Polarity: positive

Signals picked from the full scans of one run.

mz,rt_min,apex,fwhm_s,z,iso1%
473.357,17.53,1.0e2,4,-,-
555.450,17.53,7.3e1,5,-,-
649.624,17.53,6.5e1,10,-,-
587.477,17.54,1.3e2,5,-,-
438.371,17.54,1.3e2,6,-,-
558.470,17.54,1.2e2,9,-,-
686.622,17.54,8.9e1,6,-,-
407.327,17.54,8.2e1,8,-,-
540.425,17.54,7.9e1,2,-,-
788.588,17.54,7.1e1,5,-,-
750.508,17.54,4.5e1,4,-,-
596.590,17.55,1.3e2,5,-,-
688.635,17.55,1.1e2,4,-,-
647.594,17.55,9.5e1,9,-,-
740.617,17.55,8.5e1,5,-,-
476.400,17.55,8.5e1,10,-,-
514.412,17.55,8.1e1,4,-,-
474.379,17.55,7.9e1,8,-,-
448.376,17.55,5.9e1,6,-,-
555.546,17.55,5.3e1,5,-,-
675.489,17.55,5.2e1,6,-,-
471.351,17.55,4.9e1,6,-,-
702.515,17.55,1.2e2,7,-,-
671.545,17.55,1.1e2,6,-,-
633.566,17.55,1.1e2,8,-,-
743.600,17.55,7.2e1,4,-,-
554.439,17.55,6.8e1,3,-,-
405.306,17.55,6.7e1,4,-,-
764.518,17.55,6.0e1,8,-,-
480.427,17.56,1.3e2,19,-,-
478.419,17.56,1.2e2,14,-,-
505.421,17.56,1.1e2,5,-,-
465.396,17.56,1.1e2,22,-,-
495.437,17.56,1.1e2,5,-,-
712.600,17.56,1.0e2,8,-,-
659.511,17.56,9.6e1,4,-,-
652.643,17.56,9.1e1,4,-,-
720.686,17.56,6.5e1,4,-,-
500.392,17.56,5.8e1,3,-,-
598.610,17.56,5.2e1,7,-,-
457.340,17.56,4.1e1,2,-,-
403.287,17.56,3.9e1,9,-,-
494.453,17.57,1.3e2,4,-,-
464.407,17.57,1.3e2,3,-,-
530.436,17.57,1.1e2,6,-,-
690.656,17.57,9.6e1,17,-,-
665.660,17.57,6.0e1,5,-,-
672.490,17.57,6.0e1,5,-,-
738.613,17.57,5.5e1,5,-,-
368.301,17.57,5.0e1,12,-,-
782.661,17.57,4.6e1,4,-,-
828.638,17.57,4.1e1,4,-,-
412.374,17.57,4.0e1,4,-,-
466.417,17.58,1.0e2,4,-,-
461.362,17.58,8.7e1,4,-,-
734.559,17.58,6.2e1,7,-,-
716.665,17.58,5.7e1,6,-,-
638.519,17.58,5.6e1,6,-,-
790.564,17.58,5.4e1,6,-,-
625.630,17.58,4.6e1,7,-,-
523.837,17.58,4.3e1,6,-,-
475.382,17.59,1.1e2,4,-,-
616.555,17.59,1.1e2,6,-,-
680.648,17.59,8.9e1,4,-,-
497.462,17.59,7.1e1,4,-,-
449.363,17.59,7.0e1,5,-,-
102.091,17.59,6.6e1,10,-,-
787.617,17.59,4.1e1,9,-,-
679.420,17.59,4.0e1,6,-,-
507.444,17.60,1.2e2,10,-,-
459.335,17.60,1.1e2,13,-,-
577.370,17.60,5.9e1,5,-,-
232.012,17.60,4.9e1,4,-,-
898.740,17.60,3.9e1,3,-,-
638.614,17.61,1.0e2,3,-,-
668.572,17.61,9.6e1,8,-,-
692.666,17.61,8.8e1,11,-,-
488.389,17.61,8.4e1,3,-,-
502.416,17.61,6.9e1,4,-,-
486.376,17.61,5.9e1,7,-,-
217.103,17.61,1.3e2,19,-,-
443.322,17.61,1.2e2,41,-,-
545.457,17.61,1.0e2,11,-,-
371.270,17.61,8.0e1,10,-,-
675.500,17.61,7.8e1,12,-,-
399.300,17.61,7.6e1,3,-,-
682.592,17.61,7.5e1,5,-,-
663.442,17.61,7.4e1,8,-,-
417.304,17.61,7.4e1,5,-,-
229.141,17.61,5.8e1,7,-,-
751.500,17.61,5.8e1,8,-,-
795.514,17.61,4.4e1,6,-,-
373.220,17.61,4.0e1,3,-,-
315.174,17.61,3.6e1,5,-,-
521.454,17.62,1.3e2,15,-,-
777.206,17.62,1.1e2,4,1,73
313.230,17.62,1.1e2,19,-,-
635.596,17.62,1.0e2,12,-,-
460.357,17.62,6.8e1,5,-,-
597.589,17.62,6.6e1,5,-,-
782.167,17.62,6.3e1,3,-,-
611.604,17.62,6.1e1,3,-,-
359.231,17.62,6.0e1,6,-,-
744.537,17.62,5.3e1,4,-,-
327.244,17.62,4.0e1,8,-,-
331.203,17.62,3.9e1,11,-,-
587.485,17.63,1.2e2,3,-,-
790.222,17.63,1.1e2,3,1,68
415.290,17.63,1.1e2,42,-,-
671.563,17.63,8.3e1,4,-,-
446.321,17.63,7.9e1,5,-,-
402.284,17.63,7.8e1,27,-,-
625.521,17.63,6.8e1,6,-,-
215.124,17.63,6.6e1,19,-,-
569.564,17.63,6.0e1,7,-,-
621.402,17.63,5.7e1,6,-,-
720.698,17.63,5.1e1,6,-,-
732.701,17.63,5.0e1,4,-,-
607.567,17.64,1.3e2,9,-,-
605.542,17.64,1.2e2,7,-,-
429.312,17.64,1.1e2,7,-,-
598.500,17.64,1.1e2,9,-,-
661.610,17.64,8.3e1,5,-,-
665.648,17.64,6.5e1,3,-,-
532.355,17.64,5.4e1,3,-,-
505.302,17.64,5.3e1,5,-,-
456.432,17.64,4.6e1,4,-,-
452.394,17.65,1.3e2,20,-,-
584.476,17.65,1.3e2,4,-,-
533.353,17.65,1.2e2,13,-,-
627.524,17.65,9.3e1,4,-,-
449.375,17.65,8.7e1,4,-,-
501.396,17.65,8.4e1,11,-,-
393.307,17.65,6.5e1,8,-,-
547.363,17.65,6.1e1,5,-,-
793.540,17.65,5.6e1,3,-,-
442.413,17.65,4.4e1,4,-,-
903.687,17.65,3.5e1,5,-,-
567.536,17.66,1.3e2,11,-,-
558.472,17.66,1.3e2,4,-,-
473.358,17.66,1.2e2,10,-,-
459.332,17.66,1.2e2,8,-,-
692.653,17.66,9.5e1,5,-,-
435.351,17.66,6.5e1,3,-,-
584.592,17.66,5.2e1,10,-,-
539.410,17.66,5.1e1,4,-,-
441.406,17.66,4.6e1,3,-,-
383.317,17.66,4.1e1,3,-,-
630.569,17.66,1.2e2,6,-,-
599.492,17.66,1.1e2,6,-,-
490.413,17.66,1.1e2,22,-,-
712.590,17.66,9.8e1,3,-,-
682.606,17.66,8.4e1,4,-,-
640.532,17.67,1.2e2,4,-,-
629.520,17.67,1.1e2,14,-,-
696.597,17.67,9.2e1,3,-,-
617.549,17.67,8.9e1,4,-,-
669.564,17.67,8.1e1,5,-,-
540.420,17.67,7.9e1,3,-,-
630.473,17.67,6.7e1,6,-,-
405.308,17.67,5.9e1,8,-,-
834.201,17.67,3.7e1,5,-,-
438.370,17.68,1.1e2,5,-,-
409.343,17.68,7.9e1,8,-,-
675.635,17.68,6.6e1,6,-,-
402.278,17.68,6.2e1,6,-,-
472.364,17.68,4.9e1,13,-,-
787.601,17.68,4.6e1,4,-,-
507.437,17.69,1.3e2,7,-,-
545.450,17.69,1.2e2,7,-,-
658.602,17.69,1.1e2,22,-,-
462.387,17.69,7.5e1,4,-,-
706.674,17.69,7.3e1,7,-,-
756.629,17.69,6.8e1,6,-,-
717.522,17.69,6.7e1,5,-,-
725.591,17.69,6.6e1,3,-,-
773.600,17.69,5.5e1,8,-,-
383.322,17.69,4.9e1,7,-,-
434.352,17.69,4.8e1,5,-,-
760.554,17.69,4.7e1,3,-,-
497.366,17.69,4.7e1,6,-,-
441.349,17.70,1.3e2,3,-,-
487.373,17.70,1.3e2,4,-,-
473.350,17.70,1.3e2,8,-,-
633.574,17.70,1.1e2,6,-,-
690.638,17.70,1.0e2,7,-,-
569.454,17.70,9.3e1,8,-,-
740.619,17.70,9.3e1,7,-,-
391.286,17.70,7.1e1,6,-,-
611.597,17.70,6.9e1,4,-,-
719.531,17.70,6.7e1,6,-,-
741.611,17.70,6.2e1,3,-,-
457.332,17.70,5.6e1,5,-,-
660.489,17.70,5.5e1,4,-,-
745.555,17.70,5.4e1,3,-,-
479.413,17.71,1.3e2,19,-,-
591.532,17.71,1.3e2,14,-,-
439.378,17.71,9.8e1,11,-,-
647.589,17.71,9.5e1,5,-,-
474.379,17.71,9.1e1,9,-,-
